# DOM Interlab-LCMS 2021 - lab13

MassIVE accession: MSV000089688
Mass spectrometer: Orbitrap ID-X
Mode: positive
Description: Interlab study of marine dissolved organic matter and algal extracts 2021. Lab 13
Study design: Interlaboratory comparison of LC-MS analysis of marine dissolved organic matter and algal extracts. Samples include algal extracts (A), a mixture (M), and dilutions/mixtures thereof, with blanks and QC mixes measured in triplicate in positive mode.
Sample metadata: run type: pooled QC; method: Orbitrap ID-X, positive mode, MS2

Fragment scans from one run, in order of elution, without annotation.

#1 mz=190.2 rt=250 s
**Big peaks (over 30%)** 149.2, 190.2
**Mid-size peaks (10 to 30%)** 121.1, 149.1, 167.2, 173.5
**Small peaks (up to 10%)** 65.1, 91.0, 93.1, 108.1, 121.2, 131.1, 146.2, 157.2

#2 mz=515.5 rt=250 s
**Big peaks (over 30%)** 156.2, 158.2, 256.3, 258.3
**Mid-size peaks (10 to 30%)** 157.2, 257.3, 259.3, 260.3
**Small peaks (up to 10%)** 92.1, 108.2, 159.2, 173.5

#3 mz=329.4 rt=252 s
**Big peaks (over 30%)** 74.2
**Mid-size peaks (10 to 30%)** 99.1, 173.5
**Small peaks (up to 10%)** 156.2, 173.5, 283.2, 329.5

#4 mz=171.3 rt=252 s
**Big peaks (over 30%)** 72.1, 89.2, 171.3
**Mid-size peaks (10 to 30%)** 55.1, 83.2, 108.1, 131.1
**Small peaks (up to 10%)** 56.7, 57.1, 61.3, 62.8, 65.8, 67.1, 72.0, 79.1, 89.8, 90.0, 97.1, 97.4, 109.9, 126.1, 142.4, 146.8, 146.8, 146.9, 146.9, 149.1, 150.0, 154.6

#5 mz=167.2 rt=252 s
**Big peaks (over 30%)** 57.1, 85.0
**Mid-size peaks (10 to 30%)** 57.0, 75.1, 103.1, 107.2, 121.2, 149.2, 149.2, 167.3
**Small peaks (up to 10%)** 55.2, 58.2, 67.5, 76.9, 79.1, 87.7, 89.9, 100.1, 103.1, 105.2, 109.2, 116.8, 167.2

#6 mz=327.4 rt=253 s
**Big peaks (over 30%)** 99.1, 327.4
**Mid-size peaks (10 to 30%)** 95.1, 146.9, 153.2, 173.5, 175.2, 233.3, 251.3
**Small peaks (up to 10%)** 65.0, 67.1, 77.1, 106.7, 146.9, 152.2, 161.3, 162.6, 213.4, 214.7, 215.2, 216.9, 223.0, 238.9, 275.1, 306.0, 327.6

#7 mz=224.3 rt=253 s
**Big peaks (over 30%)** 93.2, 114.1, 132.1, 142.1, 160.1, 165.2, 224.4
**Mid-size peaks (10 to 30%)** 58.1, 79.1, 91.1, 121.2
**Small peaks (up to 10%)** 57.0, 60.1, 73.0, 91.0, 95.1, 119.2, 155.1, 156.1, 178.1, 183.2, 201.2

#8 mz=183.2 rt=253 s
**Big peaks (over 30%)** 114.1
**Mid-size peaks (10 to 30%)** 57.0, 73.0, 119.1, 132.1, 142.1
**Small peaks (up to 10%)** 60.0, 91.0, 98.1, 101.1, 123.2, 142.1, 160.1, 165.3, 183.4

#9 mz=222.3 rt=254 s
**Big peaks (over 30%)** 58.1, 91.1, 112.1, 119.2, 135.2, 222.3
**Mid-size peaks (10 to 30%)** 118.2, 130.1, 140.1, 158.1, 163.2, 173.5, 178.3
**Small peaks (up to 10%)** 58.0, 59.1, 60.1, 70.9, 71.0, 72.2, 74.9, 93.3, 107.2, 141.1, 143.3, 144.0, 153.1, 161.1, 163.2, 173.5, 222.4, 222.4

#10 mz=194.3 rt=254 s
**Big peaks (over 30%)** 135.2, 194.3
**Mid-size peaks (10 to 30%)** 58.1, 71.0, 107.2, 112.1, 112.1, 149.2
**Small peaks (up to 10%)** 54.0, 68.0, 71.0, 81.1, 89.0, 89.1, 102.1, 105.7, 109.1, 110.1, 111.3, 118.0, 130.1, 130.1, 138.2, 144.7, 173.5, 173.5

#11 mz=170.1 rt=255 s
**Big peaks (over 30%)** 56.0, 115.1, 129.1, 147.1
**Mid-size peaks (10 to 30%)** 138.1, 170.3
**Small peaks (up to 10%)** 55.1, 78.9, 82.1, 83.1, 89.1, 90.1, 91.1, 93.1, 94.9, 97.1, 108.4, 146.4, 147.1, 170.1, 170.2, 170.3, 170.3

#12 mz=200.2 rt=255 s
**Big peaks (over 30%)** 56.0, 115.1, 136.1, 159.1
**Mid-size peaks (10 to 30%)** 97.1, 154.1
**Small peaks (up to 10%)** 73.0, 91.0, 108.1, 118.1, 118.1, 126.1, 129.1, 138.1, 177.1
